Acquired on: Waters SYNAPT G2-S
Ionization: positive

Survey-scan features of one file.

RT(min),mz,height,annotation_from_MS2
7.88,288.9849,2.7e4,
7.88,108.0114,2.6e4,
7.88,789.0445,2.0e4,
7.88,539.0189,1.7e4,
7.88,163.9775,1.3e4,
7.88,398.0295,1.2e4,
7.88,163.9691,9.7e3,
8.08,262.1646,1.6e5,
8.08,138.0551,1.4e5,
8.08,120.1021,1.2e5,
8.08,102.0915,5.2e4,
8.08,344.0317,9.1e3,
8.14,144.0479,6.0e4,
8.14,122.0713,5.3e4,
8.14,265.1114,1.7e4,Thiamine; C12H17N4OS [M]+
8.14,201.9336,1.5e4,
8.14,145.0498,1.4e4,
8.14,364.9029,8.8e3,
8.22,204.1230,1.2e5,
8.22,136.0758,9.2e4,
8.22,119.0493,7.2e4,
8.22,123.0442,4.7e4,
8.22,147.0441,4.2e4,C9H7O2+
8.22,165.0548,3.2e4,
8.22,160.0968,1.5e4,
8.22,182.0811,1.2e4,
8.22,118.0652,1.1e4,
8.29,357.2488,4.7e4,
8.29,430.1554,2.7e4,C16H24N5O9+
8.37,322.1866,1.2e4,
8.37,301.1502,1.0e4,
8.37,246.1810,9.1e3,
8.43,276.1439,2.0e5,
8.43,773.0747,1.9e5,
8.43,126.0221,8.4e4,
8.43,258.1334,8.4e4,
8.43,311.1596,8.2e4,
8.43,230.1385,5.6e4,
8.43,413.9999,4.9e4,
8.43,789.0443,2.4e4,
8.43,163.9776,1.9e4,
8.43,811.0290,1.8e4,
8.43,539.0187,1.6e4,
8.43,398.0297,1.5e4,
8.43,273.0179,1.1e4,
8.43,523.0457,9.3e3,
8.49,402.1255,5.9e4,
8.49,316.1361,2.2e4,
8.49,302.2182,2.0e4,
8.49,332.1100,1.9e4,
8.49,205.0681,1.6e4,
8.49,310.1279,1.6e4,
8.49,148.0968,1.3e4,
8.49,206.1023,1.2e4,
8.49,371.1321,1.1e4,
8.49,132.1021,1.0e4,
8.49,795.0575,9.5e3,
8.57,211.0689,2.0e5,
8.57,136.0620,8.9e4,
8.57,110.0715,8.0e4,
8.57,156.0769,3.5e4,
8.57,407.2282,1.8e4,
8.57,617.3598,1.6e4,
8.57,144.0655,1.0e4,
8.57,157.0611,9.9e3,
8.57,111.0555,9.4e3,
8.64,248.1492,2.2e6,
8.64,323.0382,1.5e6,
8.64,189.0757,8.7e4,
8.64,203.0524,7.9e4,
8.64,379.1201,4.7e4,
8.64,276.0896,4.3e4,
8.64,460.1675,4.0e4,
8.64,389.1309,3.8e4,
8.64,294.0999,2.9e4,
8.64,373.1570,2.7e4,
8.64,240.0534,1.5e4,
8.64,640.2697,1.5e4,
8.64,145.0495,1.5e4,
8.64,624.2914,1.2e4,
8.64,610.2564,1.0e4,
8.64,187.0784,8.7e3,
8.72,277.0894,5.9e4,
8.72,395.0938,2.9e4,
8.72,307.0430,1.8e4,
8.72,391.1000,1.5e4,
8.72,342.1385,1.1e4,
8.72,162.0760,1.0e4,
8.72,399.0891,1.0e4,
8.72,407.0744,9.5e3,
8.72,419.1412,9.4e3,
8.78,380.0943,5.6e5,
8.78,364.1206,3.6e5,C12H23NNaO10+
8.78,262.1282,1.4e5,
8.78,202.0686,7.3e4,
8.78,204.1341,6.0e4,
8.78,157.0973,5.3e4,
8.78,143.0315,3.5e4,
8.78,244.0783,2.1e4,
8.78,118.0864,1.1e4,
8.78,116.0707,1.0e4,
8.78,234.1334,1.0e4,
8.78,442.1677,9.5e3,
8.86,795.3625,6.4e4,
8.86,516.3119,5.7e4,
8.86,288.2027,4.9e4,
8.86,779.3880,3.3e4,
8.86,241.1545,9.2e3,
8.93,186.1063,2.4e6,
8.93,457.1674,6.1e5,
8.93,497.1378,4.8e5,
8.93,127.0328,3.9e5,
8.93,459.1820,3.7e5,
8.93,268.0515,3.7e5,
8.93,481.1648,2.4e5,
8.93,252.0776,9.2e4,
8.93,184.0903,8.7e4,
8.93,479.1490,8.6e4,
8.93,310.1153,4.8e4,
8.93,326.1106,4.7e4,
8.93,398.0943,4.5e4,
8.93,354.1046,1.9e4,
8.93,413.1779,1.4e4,
8.99,230.0958,1.1e6,C9H16N3O2S+
8.99,495.1231,2.3e5,
8.99,176.1281,7.4e4,
8.99,297.1441,4.7e4,
8.99,229.0874,2.0e4,
8.99,436.0497,1.9e4,
8.99,392.0606,1.2e4,
8.99,408.0548,9.7e3,
8.99,236.0795,9.5e3,
8.99,282.0668,9.0e3,
9.07,203.1389,8.6e4,
9.07,245.1603,2.0e4,
9.13,160.0969,1.5e5,C7H14NO3+
9.13,100.0757,1.8e4,
9.13,306.0072,1.5e4,
9.13,369.2485,1.4e4,
9.13,758.2190,1.3e4,
9.13,823.3674,1.2e4,
9.13,832.2374,1.1e4,
9.13,833.2384,9.6e3,
9.22,283.0619,2.2e4,
9.28,270.0636,1.0e5,
9.28,510.1931,8.1e4,
9.28,252.0534,5.9e4,
9.28,290.0089,4.4e4,
9.28,326.0300,4.2e4,
9.28,143.0817,2.1e4,
9.28,201.9333,1.2e4,
9.28,204.0322,1.1e4,
9.36,548.1490,2.5e4,
9.42,272.9769,1.2e5,
9.48,363.9857,5.5e5,
9.48,243.9441,1.1e5,
9.48,308.0194,3.2e4,
9.48,245.9419,1.8e4,
9.48,126.0220,1.4e4,
9.56,469.0951,1.7e5,
9.56,195.9771,9.2e4,
9.56,507.0503,5.2e4,
9.56,137.0458,8.9e3,
9.63,165.9668,3.3e5,
9.63,390.9459,5.3e4,
9.63,263.9432,4.8e4,
9.63,167.9649,4.0e4,
9.63,628.8246,8.9e3,
9.71,176.8752,1.2e6,
9.71,136.9402,1.3e5,
9.71,234.9168,7.5e4,
9.71,332.8934,7.4e4,
9.71,372.8283,4.4e4,
9.71,528.8473,3.1e4,
9.71,470.8046,2.6e4,
9.71,568.7820,2.4e4,
9.71,666.7586,2.3e4,
9.71,401.8544,2.3e4,
9.71,804.6706,2.1e4,
9.71,430.8703,2.0e4,
9.71,459.8963,1.6e4,
9.71,138.9384,1.6e4,
9.71,374.8266,1.6e4,
9.71,597.8076,1.5e4,
9.71,530.8457,1.4e4,
9.71,180.8717,1.4e4,
9.71,290.8832,1.3e4,
9.71,472.8024,1.2e4,
9.71,697.7837,1.1e4,
9.71,624.7484,9.7e3,
9.77,200.0682,5.0e4,
9.77,412.7629,2.2e4,
9.77,314.7869,2.1e4,
9.77,608.7161,1.7e4,
9.77,510.7391,1.7e4,
9.77,330.8180,1.5e4,
9.77,706.6926,1.4e4,
9.77,610.7148,1.0e4,
9.77,414.7611,9.7e3,
9.77,708.6925,9.6e3,
